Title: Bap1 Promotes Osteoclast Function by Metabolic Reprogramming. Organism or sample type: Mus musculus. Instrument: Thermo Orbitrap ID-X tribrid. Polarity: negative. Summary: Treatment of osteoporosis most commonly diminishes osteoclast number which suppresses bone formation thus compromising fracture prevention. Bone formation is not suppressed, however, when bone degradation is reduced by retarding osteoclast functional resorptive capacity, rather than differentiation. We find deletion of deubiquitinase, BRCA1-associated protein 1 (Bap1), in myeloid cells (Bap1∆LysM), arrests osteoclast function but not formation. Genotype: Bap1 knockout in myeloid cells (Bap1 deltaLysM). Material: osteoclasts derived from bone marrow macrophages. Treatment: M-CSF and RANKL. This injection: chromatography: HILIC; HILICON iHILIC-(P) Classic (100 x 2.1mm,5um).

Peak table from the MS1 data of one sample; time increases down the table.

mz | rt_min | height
112.972 | 1.37 | 4.8e3
133.051 | 1.37 | 4.1e3
81.953 | 1.37 | 3.5e3
163.022 | 1.40 | 3.3e4
528.295 | 1.40 | 3.1e4
327.044 | 1.40 | 3.1e4
82.954 | 1.40 | 2.8e4
163.022 | 1.40 | 2.8e4
173.497 | 1.40 | 1.5e4
163.023 | 1.40 | 1.5e4
84.951 | 1.40 | 1.3e4
204.067 | 1.40 | 1.2e4
163.024 | 1.40 | 1.1e4
111.009 | 1.40 | 1.0e4
201.088 | 1.40 | 9.6e3
267.075 | 1.40 | 9.1e3
136.010 | 1.40 | 8.9e3
452.280 | 1.40 | 8.0e3
526.297 | 1.40 | 7.4e3
722.506 | 1.40 | 6.3e3
182.013 | 1.40 | 6.3e3
843.549 | 1.40 | 6.2e3
846.578 | 1.40 | 5.5e3
98.025 | 1.43 | 3.6e4
191.013 | 1.43 | 2.4e4
241.073 | 1.43 | 1.9e4
231.077 | 1.43 | 1.3e4
179.035 | 1.43 | 7.6e3
156.067 | 1.43 | 6.4e3
207.045 | 1.43 | 5.9e3
225.088 | 1.43 | 4.6e3
355.199 | 1.43 | 4.6e3
528.275 | 1.43 | 4.5e3
107.050 | 1.43 | 2.4e3
88.040 | 1.46 | 3.9e4
120.012 | 1.46 | 3.8e4
112.052 | 1.46 | 3.5e4
100.040 | 1.46 | 3.4e4
125.001 | 1.46 | 2.2e4
124.007 | 1.46 | 2.1e4
142.051 | 1.46 | 2.1e4
215.129 | 1.46 | 1.6e4
132.015 | 1.46 | 1.4e4
289.102 | 1.46 | 1.3e4
144.030 | 1.46 | 1.2e4
272.260 | 1.46 | 1.1e4
167.979 | 1.46 | 6.2e3
116.017 | 1.46 | 5.5e3
244.130 | 1.46 | 5.0e3
306.077 | 1.46 | 4.8e3
70.030 | 1.46 | 4.8e3
351.102 | 1.46 | 4.2e3
110.036 | 1.46 | 3.7e3
129.030 | 1.46 | 2.9e3
198.077 | 1.46 | 2.4e3
186.077 | 1.46 | 1.9e3
122.976 | 1.49 | 3.7e4
229.135 | 1.49 | 3.2e4
176.013 | 1.49 | 2.5e4
106.981 | 1.49 | 1.3e4
385.129 | 1.49 | 1.2e4
113.036 | 1.49 | 1.2e4
117.035 | 1.49 | 9.8e3
167.017 | 1.49 | 7.4e3
194.046 | 1.49 | 5.3e3
793.548 | 1.49 | 5.1e3
188.000 | 1.49 | 4.9e3
869.565 | 1.49 | 4.8e3
766.516 | 1.49 | 3.7e3
167.015 | 1.49 | 2.4e3
115.015 | 1.52 | 5.9e3
160.983 | 1.52 | 2.8e3
478.297 | 1.52 | 2.6e3
127.897 | 1.52 | 2.5e3
133.087 | 1.54 | 4.5e3
336.984 | 1.54 | 2.0e3
585.345 | 1.57 | 5.5e3
130.051 | 1.60 | 3.4e4
89.023 | 1.60 | 1.5e4
281.099 | 1.60 | 1.0e4
235.954 | 1.60 | 3.5e3
215.838 | 1.60 | 3.5e3
296.082 | 1.60 | 2.3e3
356.104 | 1.60 | 1.6e3
357.938 | 1.60 | 1.4e3
270.102 | 1.60 | 1.3e3
146.036 | 1.60 | 1.3e3
187.042 | 1.63 | 4.0e4
116.928 | 1.63 | 3.6e4
121.041 | 1.63 | 2.5e4
93.009 | 1.63 | 2.4e4
87.009 | 1.63 | 2.0e4
166.051 | 1.63 | 8.7e3
146.966 | 1.63 | 4.9e3
339.927 | 1.63 | 2.7e3
723.520 | 1.63 | 2.1e3
749.525 | 1.63 | 2.0e3
253.087 | 1.63 | 1.9e3
217.836 | 1.63 | 1.5e3
150.023 | 1.66 | 5.9e3
